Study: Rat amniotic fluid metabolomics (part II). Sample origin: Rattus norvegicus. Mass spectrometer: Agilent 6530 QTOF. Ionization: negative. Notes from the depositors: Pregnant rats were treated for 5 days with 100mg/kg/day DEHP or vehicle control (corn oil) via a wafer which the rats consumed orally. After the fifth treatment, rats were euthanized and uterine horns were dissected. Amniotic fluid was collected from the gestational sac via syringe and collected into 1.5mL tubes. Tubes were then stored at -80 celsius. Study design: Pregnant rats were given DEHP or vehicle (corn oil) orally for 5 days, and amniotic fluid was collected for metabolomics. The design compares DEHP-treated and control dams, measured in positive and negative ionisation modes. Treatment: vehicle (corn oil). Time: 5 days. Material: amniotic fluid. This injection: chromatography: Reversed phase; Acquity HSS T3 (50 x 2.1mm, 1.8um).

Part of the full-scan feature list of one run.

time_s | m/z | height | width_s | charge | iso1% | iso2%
42 | 197.807 | 8.3e4 | 6 | - | - | -
42 | 195.810 | 6.9e4 | 7 | 1 | 2 | -
42 | 175.024 | 4.6e4 | 3 | - | - | -
42 | 199.804 | 3.9e4 | 7 | - | - | -
43 | 191.019 | 6.4e5 | 3 | 1 | 7 | -
43 | 248.978 | 6.3e4 | 4 | 1 | 8 | 35
43 | 270.959 | 4.0e4 | 4 | 1 | 9 | 38
43 | 405.028 | 4.0e4 | 3 | 1 | 14 | 4
43 | 427.010 | 2.7e4 | 3 | 1 | 14 | -
43 | 328.918 | 2.0e4 | 4 | 1 | 10 | 71
43 | 448.992 | 2.0e4 | 3 | 1 | 14 | -
43 | 111.009 | 1.8e4 | 3 | - | - | -
43 | 386.877 | 9.9e3 | 4 | 1 | 13 | 102
43 | 506.951 | 9.4e3 | 3 | 1 | 16 | 37
43 | 201.801 | 9.3e3 | 6 | - | - | -
43 | 308.932 | 5.4e3 | 3 | - | - | -
43 | 389.034 | 4.7e3 | 2 | - | - | -
43 | 193.815 | 4.0e3 | 6 | - | - | -
43 | 390.875 | 4.0e3 | 5 | - | - | -
43 | 232.985 | 3.8e3 | 3 | - | - | -
43 | 359.026 | 3.6e3 | 3 | - | - | -
43 | 641.018 | 6.0e3 | 2 | - | - | -
43 | 619.035 | 5.7e3 | 2 | - | - | -
43 | 564.909 | 4.6e3 | 3 | - | - | -
43 | 663.000 | 4.4e3 | 2 | - | - | -
44 | 260.023 | 8.4e3 | 4 | - | - | -
44 | 116.070 | 5.8e3 | 7 | - | - | -
45 | 147.029 | 8.3e3 | 3 | - | - | -
46 | 148.042 | 6.7e3 | 4 | - | - | -
46 | 129.019 | 6.0e3 | 4 | - | - | -
46 | 225.060 | 4.1e3 | 4 | - | - | -
47 | 982.989 | 1.7e4 | 3 | 1 | 21 | -
47 | 215.885 | 5.3e3 | 2 | - | - | -
47 | 213.889 | 7.2e3 | 3 | - | - | -
48 | 208.973 | 1.0e4 | 5 | - | - | -
48 | 166.015 | 1.0e4 | 4 | - | - | -
48 | 204.940 | 7.2e3 | 3 | - | - | -
48 | 206.940 | 4.7e3 | 4 | - | - | -
48 | 316.954 | 4.4e3 | 3 | - | - | -
48 | 371.009 | 4.0e3 | 3 | - | - | -
48 | 318.954 | 3.8e3 | 4 | - | - | -
48 | 146.983 | 7.2e4 | 4 | 1 | 3 | 33
48 | 269.087 | 2.5e4 | 4 | - | - | -
48 | 258.997 | 1.4e4 | 4 | - | - | -
48 | 260.993 | 5.6e3 | 4 | - | - | -
48 | 267.071 | 4.3e3 | 3 | - | - | -
49 | 201.038 | 1.2e5 | 4 | - | - | -
49 | 125.001 | 3.5e4 | 4 | - | - | -
49 | 313.051 | 1.4e4 | 3 | 1 | 12 | -
49 | 126.998 | 1.3e4 | 4 | - | - | -
49 | 260.996 | 5.2e3 | 4 | - | - | -
49 | 89.025 | 6.9e5 | 4 | 1 | 3 | 1
49 | 187.042 | 1.1e5 | 4 | 1 | 8 | 2
49 | 179.056 | 4.6e4 | 4 | 1 | 10 | 2
49 | 186.044 | 3.2e4 | 3 | - | - | -
49 | 254.981 | 5.3e3 | 7 | - | - | -
50 | 298.006 | 8.6e3 | 6 | - | - | -
50 | 352.062 | 7.7e3 | 4 | - | - | -
50 | 238.035 | 4.3e3 | 6 | - | - | -
50 | 240.049 | 5.3e4 | 4 | 1 | 9 | 2
50 | 173.009 | 1.0e4 | 8 | - | - | -
50 | 155.009 | 5.9e3 | 5 | - | - | -
50 | 342.045 | 3.9e3 | 5 | 1 | 23 | -
51 | 128.035 | 8.1e5 | 4 | 1 | 6 | 1
51 | 279.060 | 6.2e4 | 4 | 1 | 13 | -
51 | 185.994 | 4.2e4 | 6 | - | - | -
51 | 337.018 | 1.7e4 | 4 | - | - | -
51 | 218.067 | 1.6e4 | 4 | - | - | -
51 | 430.084 | 1.1e4 | 3 | 1 | 21 | -
51 | 146.046 | 8.2e3 | 6 | - | - | -
51 | 394.977 | 7.2e3 | 4 | - | - | -
51 | 391.071 | 7.0e3 | 3 | - | - | -
51 | 488.043 | 6.4e3 | 3 | - | - | -
51 | 288.878 | 6.1e3 | 3 | 1 | 13 | 100
51 | 339.017 | 5.6e3 | 4 | - | - | -
51 | 399.009 | 4.7e3 | 3 | - | - | -
51 | 257.078 | 5.8e4 | 3 | 1 | 14 | 3
51 | 185.993 | 4.4e4 | 6 | - | - | -
51 | 164.012 | 2.2e4 | 4 | - | - | -
51 | 308.098 | 2.2e4 | 6 | - | - | -
51 | 187.991 | 1.5e4 | 5 | 1 | 8 | -
51 | 247.987 | 1.1e4 | 4 | - | - | -
51 | 166.011 | 9.4e3 | 3 | - | - | -
51 | 113.021 | 4.5e3 | 3 | - | - | -
51 | 396.975 | 4.3e3 | 3 | 1 | 25 | -
52 | 112.986 | 1.3e4 | 7 | - | - | -
52 | 243.958 | 6.3e3 | 4 | - | - | -
52 | 372.104 | 4.9e3 | 7 | 1 | 25 | -
52 | 131.044 | 4.6e3 | 6 | - | - | -
54 | 145.014 | 1.4e4 | 5 | - | - | -
54 | 173.988 | 4.2e3 | 3 | - | - | -
54 | 157.012 | 1.4e4 | 5 | - | - | -
54 | 243.062 | 6.5e3 | 4 | - | - | -
54 | 281.048 | 4.7e3 | 3 | - | - | -
55 | 180.066 | 1.4e4 | 5 | - | - | -
55 | 148.043 | 1.1e4 | 4 | - | - | -
55 | 166.046 | 3.8e3 | 3 | - | - | -
55 | 101.024 | 3.7e3 | 6 | - | - | -
55 | 204.001 | 4.3e3 | 3 | - | - | -
56 | 189.041 | 1.6e5 | 3 | 1 | 7 | -
56 | 175.025 | 1.0e4 | 3 | - | - | -
56 | 269.026 | 4.0e3 | 5 | - | - | -
58 | 88.989 | 4.9e5 | 2 | - | - | -
58 | 278.996 | 1.4e4 | 3 | - | - | -
58 | 133.010 | 6.4e3 | 2 | - | - | -
58 | 126.959 | 4.7e3 | 2 | - | - | -
58 | 268.983 | 4.6e3 | 3 | - | - | -
59 | 302.992 | 2.2e4 | 2 | 1 | 10 | -
59 | 130.011 | 1.2e4 | 3 | - | - | -
59 | 172.967 | 4.6e3 | 3 | - | - | -
59 | 190.978 | 3.3e5 | 3 | 1 | 7 | -
59 | 404.991 | 1.7e4 | 2 | - | - | -
59 | 248.936 | 1.6e4 | 3 | - | - | -
59 | 110.971 | 9.1e3 | 2 | - | - | -
59 | 270.917 | 8.3e3 | 3 | - | - | -
59 | 426.974 | 7.5e3 | 2 | - | - | -
61 | 157.012 | 1.3e4 | 6 | - | - | -
61 | 208.973 | 9.2e3 | 5 | - | - | -
61 | 279.039 | 1.2e4 | 4 | - | - | -
62 | 117.019 | 9.5e4 | 4 | 1 | 4 | -
62 | 174.977 | 9.7e3 | 2 | - | - | -
62 | 73.030 | 7.5e3 | 3 | - | - | -
62 | 229.032 | 6.7e3 | 3 | 1 | 12 | -
63 | 129.022 | 7.0e3 | 3 | - | - | -
63 | 173.009 | 6.9e3 | 7 | - | - | -
63 | 236.968 | 6.1e3 | 4 | - | - | -
64 | 147.026 | 5.9e3 | 4 | - | - | -
65 | 197.807 | 5.3e3 | 6 | - | - | -
65 | 195.810 | 4.3e3 | 6 | - | - | -
67 | 128.035 | 2.5e5 | 4 | 1 | 6 | -
67 | 185.993 | 1.9e4 | 5 | 1 | 6 | 34
67 | 247.984 | 1.5e4 | 4 | - | - | -
67 | 257.077 | 1.0e4 | 4 | - | - | -
67 | 240.045 | 7.7e3 | 5 | - | - | -
67 | 290.874 | 5.8e3 | 5 | - | - | -
67 | 164.012 | 5.7e3 | 5 | - | - | -
67 | 308.098 | 5.0e3 | 6 | 1 | 28 | 10
67 | 196.022 | 1.0e4 | 5 | 1 | 12 | -
67 | 372.105 | 7.1e3 | 6 | 1 | 20 | -
67 | 288.877 | 6.0e3 | 4 | - | - | -
67 | 331.092 | 4.2e3 | 5 | 1 | 20 | -
71 | 130.051 | 2.0e4 | 5 | - | - | -
71 | 96.960 | 5.6e3 | 54 | - | - | -
71 | 155.013 | 3.8e3 | 15 | 1 | 9 | -
72 | 151.025 | 9.4e3 | 12 | 1 | 8 | -
72 | 115.004 | 4.1e3 | 5 | - | - | -
73 | 160.061 | 6.4e3 | 5 | - | - | -
75 | 204.087 | 8.9e3 | 5 | 1 | 17 | -
75 | 180.066 | 9.3e4 | 7 | 1 | 11 | 1
75 | 248.054 | 1.5e4 | 9 | 1 | 14 | -
75 | 383.123 | 1.4e4 | 5 | 1 | 25 | 4
75 | 238.026 | 1.3e4 | 9 | 1 | 14 | -
75 | 300.015 | 9.2e3 | 8 | 1 | 14 | -
75 | 216.042 | 5.7e3 | 6 | - | - | -
76 | 424.136 | 5.3e3 | 5 | 1 | 26 | -
77 | 117.019 | 4.2e4 | 4 | 1 | 5 | -
77 | 279.039 | 3.6e4 | 8 | 1 | 11 | 33
77 | 174.968 | 4.3e3 | 2 | - | - | -
80 | 189.040 | 3.2e4 | 6 | - | - | -
80 | 147.065 | 1.2e4 | 6 | 1 | 9 | -
81 | 161.044 | 9.8e3 | 5 | 1 | 9 | -
84 | 222.988 | 8.3e3 | 5 | - | - | -
84 | 229.068 | 6.1e3 | 4 | - | - | -
84 | 171.027 | 1.5e4 | 6 | 1 | 8 | -
84 | 160.998 | 8.1e3 | 6 | 1 | 8 | 38
86 | 133.050 | 4.2e3 | 5 | - | - | -
87 | 160.841 | 6.7e3 | 18 | - | - | -
87 | 162.838 | 5.7e3 | 19 | - | - | -
87 | 154.918 | 5.0e3 | 29 | - | - | -
87 | 188.044 | 5.0e3 | 10 | - | - | -
87 | 234.097 | 4.0e3 | 4 | - | - | -
87 | 188.002 | 3.8e3 | 8 | - | - | -
88 | 243.063 | 1.1e4 | 7 | 1 | 14 | 37
88 | 217.030 | 7.2e3 | 14 | - | - | -
88 | 179.055 | 6.4e3 | 15 | - | - | -
88 | 255.960 | 5.0e3 | 10 | - | - | -
88 | 250.031 | 3.7e3 | 11 | - | - | -
88 | 130.087 | 8.6e4 | 10 | 1 | 7 | -
88 | 130.051 | 1.7e4 | 4 | - | - | -
88 | 198.074 | 1.6e4 | 11 | - | - | -
88 | 547.329 | 1.2e4 | 9 | 1 | 28 | 7
88 | 462.240 | 8.1e3 | 9 | 1 | 25 | 4
88 | 576.283 | 7.8e3 | 9 | 1 | 33 | 7
88 | 226.074 | 4.0e3 | 9 | - | - | -
88 | 491.193 | 3.7e3 | 9 | 1 | 27 | -
89 | 215.036 | 2.0e4 | 11 | - | - | -
89 | 253.092 | 9.1e3 | 5 | 1 | 12 | -
89 | 310.148 | 4.2e3 | 9 | - | - | -
89 | 338.181 | 4.0e3 | 4 | - | - | -
89 | 260.045 | 4.0e3 | 12 | - | - | -
89 | 283.161 | 3.9e3 | 9 | 1 | 14 | -
91 | 283.103 | 3.6e3 | 7 | - | - | -
92 | 103.040 | 2.3e4 | 7 | 1 | 5 | -
93 | 204.087 | 9.7e3 | 4 | 1 | 16 | -
93 | 147.066 | 1.7e4 | 5 | - | - | -
94 | 256.115 | 4.4e3 | 12 | - | - | -
94 | 389.186 | 4.0e3 | 10 | 1 | 27 | -
95 | 229.069 | 6.2e3 | 6 | - | - | -
95 | 144.066 | 1.2e4 | 4 | - | - | -
95 | 263.044 | 7.5e3 | 19 | 1 | 17 | 37
99 | 129.061 | 5.6e4 | 10 | - | - | -
100 | 164.944 | 7.5e3 | 46 | - | - | -
104 | 302.066 | 1.8e4 | 7 | 1 | 17 | 31
104 | 312.094 | 4.7e3 | 7 | - | - | -
105 | 370.137 | 8.0e3 | 4 | 1 | 17 | -
105 | 145.051 | 9.5e3 | 6 | - | - | -
107 | 131.035 | 7.2e3 | 7 | - | - | -
107 | 267.073 | 5.9e3 | 5 | 1 | 14 | -
108 | 144.066 | 4.3e3 | 5 | - | - | -
110 | 160.043 | 7.2e3 | 7 | - | - | -
116 | 215.033 | 5.4e3 | 43 | - | - | -
122 | 131.035 | 6.0e3 | 4 | 1 | 10 | -
123 | 145.051 | 6.9e3 | 4 | - | - | -
128 | 172.998 | 4.9e3 | 15 | - | - | -
128 | 245.114 | 6.0e3 | 7 | - | - | -
129 | 253.069 | 3.8e3 | 12 | - | - | -
129 | 207.075 | 4.5e3 | 9 | 1 | 14 | -
130 | 115.040 | 9.1e4 | 15 | 1 | 7 | -
131 | 183.027 | 8.9e3 | 15 | - | - | -
135 | 365.135 | 7.7e3 | 12 | - | - | -
140 | 174.956 | 1.2e4 | 47 | 1 | 5 | -
144 | 309.109 | 5.0e3 | 7 | 1 | 20 | -
144 | 188.092 | 5.5e3 | 4 | - | - | -
146 | 222.030 | 1.2e4 | 9 | - | - | -
147 | 188.986 | 8.0e4 | 6 | 1 | 8 | 5
147 | 294.030 | 1.0e4 | 10 | 1 | 19 | -
147 | 245.114 | 6.8e3 | 4 | - | - | -
147 | 131.035 | 3.9e3 | 7 | 1 | 9 | -
148 | 232.059 | 4.7e4 | 9 | 1 | 12 | 2
148 | 419.118 | 7.6e3 | 8 | 1 | 29 | -
148 | 300.047 | 5.6e3 | 10 | 1 | 23 | -
148 | 419.048 | 5.5e3 | 9 | 1 | 29 | 34
148 | 284.015 | 5.5e3 | 10 | - | - | -
148 | 147.045 | 4.8e3 | 7 | - | - | -
148 | 583.118 | 4.2e3 | 7 | 1 | 35 | 33
148 | 164.072 | 3.6e5 | 7 | 1 | 10 | 1
148 | 683.267 | 4.3e4 | 7 | 1 | 41 | 11
148 | 712.220 | 2.8e4 | 6 | 1 | 44 | 12
148 | 351.133 | 2.7e4 | 7 | 1 | 22 | 3
148 | 564.194 | 1.9e4 | 7 | 1 | 31 | 7
148 | 413.103 | 8.7e3 | 7 | 1 | 24 | 5
148 | 260.059 | 8.6e3 | 8 | 1 | 20 | 12
148 | 593.147 | 3.7e3 | 7 | 1 | 42 | -
149 | 445.120 | 4.8e3 | 8 | - | - | -
149 | 224.028 | 4.1e3 | 9 | - | - | -
149 | 117.056 | 9.8e3 | 11 | 1 | 9 | -
149 | 344.135 | 3.8e3 | 8 | 1 | 22 | -
155 | 164.936 | 3.9e3 | 36 | - | - | -
164 | 277.059 | 8.0e3 | 5 | 1 | 14 | -
164 | 287.088 | 5.3e3 | 6 | 1 | 16 | -
167 | 309.109 | 4.2e3 | 4 | 1 | 19 | -
172 | 117.056 | 1.1e4 | 12 | 1 | 9 | -
172 | 185.043 | 3.6e3 | 8 | - | - | -
175 | 242.943 | 3.9e3 | 35 | - | - | -
178 | 172.991 | 5.0e4 | 5 | 1 | 9 | -
187 | 278.059 | 5.1e3 | 21 | 1 | 18 | -
188 | 354.078 | 6.5e3 | 22 | 1 | 16 | -
195 | 276.062 | 1.5e4 | 21 | - | - | -
195 | 316.071 | 6.6e3 | 15 | - | - | -
195 | 343.977 | 4.1e3 | 6 | - | - | -
195 | 88.041 | 7.5e3 | 12 | - | - | -
195 | 338.048 | 6.1e3 | 20 | - | - | -
196 | 218.104 | 8.8e5 | 13 | 1 | 9 | 1
196 | 437.215 | 4.4e5 | 4 | 1 | 19 | 4
196 | 459.197 | 8.8e4 | 12 | 1 | 18 | 5
196 | 254.080 | 5.9e4 | 12 | 1 | 10 | 33
196 | 286.091 | 4.1e4 | 21 | 1 | 13 | 3
196 | 700.288 | 8.9e3 | 4 | 1 | 36 | 12
196 | 694.271 | 8.9e3 | 4 | 1 | 30 | 11
196 | 348.061 | 7.4e3 | 20 | 1 | 16 | 6
196 | 521.166 | 6.1e3 | 6 | 1 | 23 | 8
196 | 527.180 | 6.0e3 | 13 | 1 | 25 | -
196 | 96.961 | 4.5e3 | 20 | - | - | -
196 | 382.101 | 4.4e3 | 6 | 1 | 16 | -
196 | 517.154 | 5.2e3 | 13 | 1 | 24 | 37
198 | 212.002 | 9.5e3 | 7 | - | - | -
201 | 175.009 | 4.1e3 | 8 | - | - | -
206 | 242.943 | 3.9e3 | 13 | - | - | -
208 | 185.043 | 5.2e3 | 11 | 1 | 11 | -
208 | 175.011 | 5.0e3 | 3 | - | - | -
209 | 257.100 | 5.3e3 | 3 | - | - | -
209 | 117.056 | 3.4e4 | 5 | 1 | 6 | -
212 | 333.040 | 5.3e3 | 9 | 1 | 22 | -
213 | 271.070 | 2.1e4 | 8 | 1 | 17 | 66
213 | 218.103 | 1.3e4 | 7 | - | - | -
213 | 263.036 | 1.2e4 | 7 | 1 | 15 | 26
214 | 203.083 | 1.7e5 | 6 | 1 | 14 | 67
214 | 409.166 | 2.8e4 | 5 | 1 | 25 | 36
214 | 407.171 | 2.1e4 | 5 | 1 | 29 | -
214 | 431.149 | 2.1e4 | 5 | 1 | 26 | 35
214 | 429.155 | 1.5e4 | 6 | 1 | 34 | -
214 | 261.041 | 1.1e4 | 7 | - | - | -
214 | 239.060 | 7.0e3 | 6 | - | - | -
214 | 241.055 | 6.8e3 | 6 | 1 | 19 | 26
214 | 299.070 | 4.5e3 | 7 | 1 | 26 | 78
214 | 202.108 | 3.4e4 | 6 | - | - | -
214 | 238.085 | 8.8e3 | 6 | - | - | -
214 | 335.035 | 4.0e3 | 9 | 1 | 21 | -
214 | 240.080 | 3.7e3 | 6 | - | - | -
218 | 382.100 | 3.8e3 | 5 | 1 | 22 | -
228 | 181.050 | 1.8e4 | 5 | 1 | 11 | -
228 | 203.002 | 6.9e3 | 4 | 1 | 10 | -
231 | 254.081 | 6.1e4 | 6 | 1 | 14 | 33
231 | 218.105 | 5.7e4 | 5 | 1 | 12 | 1
231 | 264.110 | 9.7e3 | 5 | - | - | -
257 | 259.014 | 5.6e3 | 7 | 1 | 11 | -
258 | 129.056 | 2.3e5 | 6 | 1 | 7 | 1
258 | 197.043 | 2.0e4 | 9 | 1 | 9 | 3
258 | 281.101 | 1.3e4 | 5 | 1 | 15 | -
259 | 187.014 | 8.6e3 | 8 | 1 | 7 | -
263 | 153.019 | 7.2e3 | 6 | - | - | -
268 | 332.058 | 7.2e3 | 4 | - | - | -
274 | 259.130 | 1.4e4 | 12 | 1 | 14 | 4
280 | 982.990 | 6.8e3 | 2 | - | - | -
280 | 119.036 | 3.9e4 | 2 | 1 | 7 | -
280 | 966.001 | 2.6e4 | 2 | 1 | 21 | 4
280 | 955.972 | 9.9e3 | 3 | 1 | 20 | 37
282 | 129.056 | 4.8e5 | 7 | 1 | 6 | 1
282 | 343.071 | 4.1e3 | 5 | 1 | 23 | -
282 | 281.101 | 3.2e4 | 5 | 1 | 13 | 2
282 | 197.043 | 2.9e4 | 12 | 1 | 9 | -
282 | 187.014 | 1.1e4 | 13 | 1 | 8 | 37
282 | 265.030 | 4.6e3 | 12 | 1 | 11 | -
283 | 259.013 | 9.0e3 | 11 | - | - | -
285 | 178.051 | 1.3e4 | 8 | 1 | 15 | -
298 | 232.119 | 7.8e3 | 8 | 1 | 14 | -
301 | 293.113 | 9.8e3 | 11 | 1 | 18 | -
304 | 230.103 | 3.7e3 | 11 | 1 | 16 | -
317 | 137.037 | 2.5e4 | 6 | 1 | 8 | -
317 | 205.025 | 2.3e4 | 8 | 1 | 10 | -
317 | 297.064 | 1.9e4 | 7 | 1 | 16 | -
317 | 194.996 | 1.1e4 | 9 | - | - | -
317 | 266.995 | 6.3e3 | 8 | - | - | -
317 | 196.997 | 3.7e3 | 5 | - | - | -
322 | 187.007 | 2.0e4 | 6 | 1 | 11 | 6
329 | 131.071 | 5.4e3 | 7 | - | - | -
331 | 212.979 | 7.3e4 | 7 | 1 | 5 | 1
331 | 168.989 | 5.0e4 | 7 | 1 | 4 | -
337 | 192.066 | 7.0e3 | 7 | 1 | 14 | -
339 | 411.127 | 7.1e3 | 5 | 1 | 27 | -
367 | 131.071 | 1.4e4 | 8 | 1 | 8 | -
376 | 243.080 | 1.2e4 | 6 | 1 | 15 | 7
381 | 361.129 | 1.2e4 | 7 | 1 | 22 | 5
381 | 131.071 | 1.7e4 | 8 | 1 | 7 | -
387 | 249.087 | 7.5e3 | 7 | 1 | 16 | -
395 | 413.121 | 5.7e3 | 7 | 1 | 28 | -
395 | 283.132 | 4.1e3 | 7 | 1 | 24 | -
396 | 345.134 | 2.4e4 | 8 | 1 | 21 | 4
400 | 283.083 | 3.8e3 | 6 | 1 | 14 | -
405 | 112.986 | 2.1e4 | 293 | - | - | -
410 | 164.928 | 4.5e3 | 224 | - | - | -
414 | 242.943 | 5.6e3 | 189 | 1 | 7 | -
423 | 165.055 | 1.5e4 | 7 | 1 | 11 | -
429 | 172.098 | 6.0e3 | 6 | - | - | -
444 | 345.135 | 5.9e4 | 5 | 1 | 21 | 4
444 | 413.122 | 6.4e3 | 5 | 1 | 24 | -
448 | 165.033 | 4.6e3 | 10 | - | - | -
458 | 145.043 | 6.8e3 | 5 | - | - | -
460 | 374.222 | 5.3e3 | 8 | 1 | 22 | 36
461 | 206.082 | 7.8e3 | 6 | - | - | -
467 | 140.986 | 4.6e3 | 294 | - | - | -
473 | 174.956 | 1.9e4 | 292 | - | - | -
488 | 201.023 | 7.2e4 | 21 | 1 | 9 | 6
490 | 137.024 | 1.8e4 | 12 | 1 | 9 | -
493 | 202.108 | 4.9e3 | 9 | - | - | -
496 | 173.082 | 4.6e3 | 6 | 1 | 10 | -
508 | 403.093 | 1.3e4 | 10 | - | - | -
508 | 414.125 | 1.2e4 | 9 | 1 | 19 | -
508 | 476.095 | 3.8e3 | 9 | - | - | -
510 | 775.228 | 9.6e3 | 7 | - | - | -
510 | 345.135 | 1.4e6 | 6 | 1 | 21 | 3
510 | 691.277 | 1.3e6 | 5 | 1 | 44 | 11
510 | 713.259 | 1.8e5 | 5 | 1 | 41 | 11
510 | 381.111 | 1.1e5 | 6 | 1 | 21 | 34
510 | 816.141 | 5.9e3 | 4 | 1 | 46 | 70
510 | 391.139 | 4.5e3 | 6 | 1 | 29 | 7
511 | 239.144 | 5.5e3 | 6 | 1 | 19 | -
511 | 776.231 | 4.7e3 | 6 | 1 | 32 | -
512 | 413.122 | 5.6e4 | 9 | - | - | -
512 | 843.216 | 4.4e3 | 8 | - | - | -
513 | 475.092 | 1.4e4 | 9 | - | - | -
513 | 781.241 | 7.7e3 | 8 | - | - | -
513 | 405.091 | 4.6e3 | 10 | 1 | 20 | -
513 | 543.079 | 5.3e3 | 5 | 1 | 24 | 7
514 | 481.109 | 9.2e3 | 6 | - | - | -
514 | 543.081 | 4.6e3 | 10 | 1 | 27 | 8
514 | 471.079 | 3.7e3 | 5 | 1 | 23 | 46
523 | 236.092 | 5.1e3 | 6 | 1 | 17 | -
535 | 415.138 | 2.1e4 | 5 | 1 | 23 | 4
535 | 383.127 | 1.6e4 | 5 | 1 | 21 | 34
535 | 477.107 | 5.4e3 | 5 | 1 | 29 | 8
535 | 347.151 | 1.6e5 | 5 | 1 | 20 | 4
535 | 695.308 | 8.1e3 | 4 | 1 | 42 | 11
535 | 405.109 | 6.2e3 | 5 | 1 | 26 | 34
536 | 483.125 | 5.7e3 | 6 | 1 | 28 | -
556 | 297.098 | 2.0e4 | 6 | 1 | 17 | 3
596 | 483.177 | 7.0e3 | 7 | 1 | 24 | 63
596 | 493.205 | 3.9e3 | 8 | - | - | -
599 | 487.305 | 7.1e3 | 6 | 1 | 36 | 37
599 | 140.986 | 4.4e3 | 679 | - | - | -
